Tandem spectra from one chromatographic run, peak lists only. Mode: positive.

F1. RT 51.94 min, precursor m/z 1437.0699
mz 706.6555 intens 95; mz 707.6539 intens 46; mz 720.6768 intens 13; mz 721.7030 intens 7; mz 730.6653 intens 100; mz 731.6575 intens 50; mz 744.6536 intens 13; mz 745.7446 intens 8; mz 913.7310 intens 6; mz 1378.1968 intens 5

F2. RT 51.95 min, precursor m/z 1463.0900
mz 706.6099 intens 82; mz 707.6262 intens 39; mz 720.6516 intens 14; mz 721.6530 intens 6; mz 731.6464 intens 5; mz 756.6724 intens 100; mz 757.6631 intens 51; mz 770.6669 intens 14; mz 771.7444 intens 8; mz 939.7802 intens 6

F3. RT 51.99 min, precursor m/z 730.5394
mz 184.0785 intens 100; mz 546.5596 intens 2; mz 669.5979 intens 2; mz 670.5757 intens 21; mz 671.5770 intens 6

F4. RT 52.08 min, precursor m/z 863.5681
mz 520.6821 intens 8; mz 521.6592 intens 24; mz 603.6842 intens 36; mz 678.7625 intens 7; mz 706.7842 intens 9; mz 707.7622 intens 9; mz 731.7549 intens 10; mz 732.7056 intens 34; mz 746.8845 intens 6; mz 845.7397 intens 100

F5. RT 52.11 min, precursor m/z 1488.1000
mz 706.6415 intens 69; mz 707.5817 intens 4; mz 720.6542 intens 10; mz 731.7421 intens 3; mz 757.7253 intens 3; mz 782.6378 intens 100; mz 796.6628 intens 12; mz 889.7886 intens 4; mz 965.7200 intens 5; mz 1429.2474 intens 6

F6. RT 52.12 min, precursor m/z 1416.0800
mz 98.9843 intens 3; mz 124.9998 intens 9; mz 184.0732 intens 100; mz 185.0767 intens 22; mz 186.0775 intens 12

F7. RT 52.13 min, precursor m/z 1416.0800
mz 706.6388 intens 31; mz 707.6437 intens 84; mz 708.6295 intens 100; mz 709.6182 intens 54; mz 710.6089 intens 13; mz 721.6609 intens 12; mz 722.6599 intens 15; mz 723.6418 intens 9; mz 891.6997 intens 7; mz 892.6931 intens 6

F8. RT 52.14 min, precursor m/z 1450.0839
mz 706.6404 intens 87; mz 707.6555 intens 2; mz 720.6406 intens 13; mz 744.6647 intens 100; mz 745.6683 intens 2; mz 758.6696 intens 14; mz 889.6896 intens 5; mz 927.7037 intens 5; mz 1391.2551 intens 5

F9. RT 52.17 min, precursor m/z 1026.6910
mz 522.5444 intens 30; mz 540.5979 intens 100; mz 541.2727 intens 6; mz 702.5490 intens 25; mz 863.6932 intens 2; mz 864.7438 intens 50; mz 1008.7332 intens 5

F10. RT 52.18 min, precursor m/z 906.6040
mz 308.1061 intens 32; mz 429.1815 intens 48; mz 591.7486 intens 33; mz 706.7363 intens 100; mz 757.8135 intens 43; mz 824.9077 intens 57; mz 846.7133 intens 58; mz 848.7275 intens 65; mz 888.5579 intens 75; mz 889.7534 intens 69

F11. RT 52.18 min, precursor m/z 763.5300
mz 95.0856 intens 2; mz 184.0730 intens 75; mz 185.0766 intens 11; mz 577.5167 intens 10; mz 578.5211 intens 100; mz 665.4562 intens 5

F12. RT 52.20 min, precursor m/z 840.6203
mz 184.1451 intens 9; mz 654.7356 intens 16; mz 655.6952 intens 100; mz 707.1986 intens 8; mz 707.8441 intens 17; mz 708.6730 intens 45; mz 709.6510 intens 88; mz 781.9792 intens 6; mz 782.7299 intens 15; mz 822.7518 intens 19

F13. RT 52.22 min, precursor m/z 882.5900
mz 360.1530 intens 24; mz 549.5208 intens 16; mz 577.4785 intens 22; mz 741.9156 intens 14; mz 788.6602 intens 17; mz 823.6719 intens 24; mz 824.6921 intens 50; mz 836.6938 intens 24; mz 847.2856 intens 25; mz 864.8405 intens 100

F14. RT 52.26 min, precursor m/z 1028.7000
mz 523.6766 intens 16; mz 524.6859 intens 23; mz 540.6049 intens 67; mz 541.6018 intens 94; mz 542.5928 intens 98; mz 702.8097 intens 14; mz 703.7882 intens 23; mz 704.7733 intens 34; mz 866.6021 intens 100; mz 1010.9259 intens 19

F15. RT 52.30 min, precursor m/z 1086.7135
mz 541.7051 intens 5; mz 582.6581 intens 24; mz 600.6320 intens 100; mz 601.7712 intens 5; mz 744.7660 intens 7; mz 745.7272 intens 13; mz 762.6926 intens 24; mz 924.1868 intens 6; mz 924.8101 intens 41; mz 1068.9841 intens 12

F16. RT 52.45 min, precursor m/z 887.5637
mz 95.0856 intens 4; mz 124.9991 intens 4; mz 184.0730 intens 100; mz 269.2259 intens 4; mz 283.0192 intens 22; mz 284.0214 intens 6; mz 287.2357 intens 4; mz 341.3033 intens 6; mz 780.5620 intens 3; mz 821.1089 intens 2

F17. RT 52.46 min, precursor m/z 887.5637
mz 283.0624 intens 3; mz 343.3042 intens 3; mz 626.7169 intens 3; mz 627.6472 intens 72; mz 756.6677 intens 100; mz 757.3057 intens 4; mz 869.8346 intens 3

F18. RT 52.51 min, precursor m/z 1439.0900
mz 706.6407 intens 96; mz 707.6288 intens 44; mz 720.6731 intens 15; mz 721.6552 intens 7; mz 732.0539 intens 6; mz 732.6851 intens 100; mz 733.6603 intens 51; mz 746.6627 intens 15; mz 747.6616 intens 8; mz 915.6682 intens 6

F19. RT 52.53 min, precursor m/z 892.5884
mz 630.7363 intens 33; mz 632.6917 intens 51; mz 720.6649 intens 23; mz 761.8812 intens 33; mz 799.1013 intens 23; mz 834.1559 intens 36; mz 834.8850 intens 64; mz 858.2417 intens 82; mz 874.7028 intens 100; mz 875.6124 intens 63

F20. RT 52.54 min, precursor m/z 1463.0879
mz 732.6938 intens 100; mz 733.6257 intens 55; mz 746.6815 intens 15; mz 747.6871 intens 8; mz 915.6910 intens 6; mz 916.6925 intens 4; mz 1405.1843 intens 2; mz 1406.2075 intens 3

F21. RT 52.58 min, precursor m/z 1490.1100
mz 732.6935 intens 80; mz 733.6725 intens 91; mz 734.6639 intens 22; mz 746.7222 intens 11; mz 747.7672 intens 13; mz 756.6727 intens 82; mz 757.6389 intens 100; mz 758.6173 intens 25; mz 770.6682 intens 12; mz 771.6625 intens 13

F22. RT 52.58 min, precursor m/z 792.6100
mz 104.1067 intens 3; mz 146.9817 intens 35; mz 155.0105 intens 3; mz 184.0731 intens 100; mz 185.0762 intens 11; mz 417.3000 intens 3; mz 587.5011 intens 14; mz 609.4832 intens 29; mz 732.5325 intens 6; mz 733.4947 intens 5

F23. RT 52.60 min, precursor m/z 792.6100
mz 184.0338 intens 12; mz 605.7086 intens 28; mz 606.7123 intens 15; mz 607.6964 intens 57; mz 609.5338 intens 25; mz 707.7843 intens 9; mz 732.9812 intens 9; mz 733.6229 intens 100; mz 734.7115 intens 12; mz 774.7183 intens 47

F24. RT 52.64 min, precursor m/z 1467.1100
mz 98.9844 intens 4; mz 125.0000 intens 12; mz 184.0734 intens 100; mz 185.0769 intens 19; mz 186.0777 intens 8

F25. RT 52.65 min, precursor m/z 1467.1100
mz 732.9515 intens 56; mz 733.7816 intens 100; mz 734.6006 intens 67; mz 735.5789 intens 13; mz 746.7495 intens 8; mz 747.7247 intens 14; mz 748.7015 intens 10; mz 916.7921 intens 5; mz 917.7610 intens 5; mz 1407.2169 intens 5

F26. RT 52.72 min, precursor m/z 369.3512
mz 135.0804 intens 54; mz 147.1058 intens 48; mz 161.1688 intens 63; mz 189.1896 intens 53; mz 203.1847 intens 56; mz 233.2432 intens 77; mz 243.2151 intens 100; mz 257.2401 intens 65; mz 259.2765 intens 63; mz 287.2973 intens 67

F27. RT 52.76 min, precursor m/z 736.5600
mz 124.9998 intens 6; mz 127.0040 intens 2; mz 184.0731 intens 100; mz 185.0767 intens 44; mz 186.0774 intens 46; mz 187.0808 intens 11

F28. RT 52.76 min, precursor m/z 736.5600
mz 184.0370 intens 100; mz 185.0367 intens 47; mz 186.0348 intens 55; mz 186.9962 intens 13; mz 188.0332 intens 2; mz 595.6372 intens 4; mz 693.5364 intens 5

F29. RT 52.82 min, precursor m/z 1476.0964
mz 732.6470 intens 92; mz 733.5703 intens 4; mz 744.6062 intens 100; mz 746.6853 intens 15; mz 758.6866 intens 16; mz 915.7449 intens 5; mz 927.8573 intens 5; mz 1109.7500 intens 13; mz 1110.4435 intens 5; mz 1417.2480 intens 6

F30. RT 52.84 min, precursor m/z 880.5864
mz 620.6195 intens 17; mz 732.7389 intens 10; mz 733.7441 intens 16; mz 734.7329 intens 24; mz 735.7129 intens 91; mz 763.6449 intens 11; mz 820.7686 intens 19; mz 844.7954 intens 16; mz 862.9299 intens 100; mz 863.8312 intens 26

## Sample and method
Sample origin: Homo sapiens
Acquired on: LTQ Orbitrap Velos
Study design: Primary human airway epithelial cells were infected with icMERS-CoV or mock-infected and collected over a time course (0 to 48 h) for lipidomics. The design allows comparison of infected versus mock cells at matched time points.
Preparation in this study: MPLEx chloroform/methanol extraction; lipid (organic) phase analysed by LC-MS/MS on LTQ Orbitrap Velos, positive mode, HSS T3 column.
Method: lipidomics, positive mode, LTQ Orbitrap Velos, HSS T3 column
Material: primary human airway epithelial cells
Extract: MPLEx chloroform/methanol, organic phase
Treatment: mock infection
Time: 36 h
Title: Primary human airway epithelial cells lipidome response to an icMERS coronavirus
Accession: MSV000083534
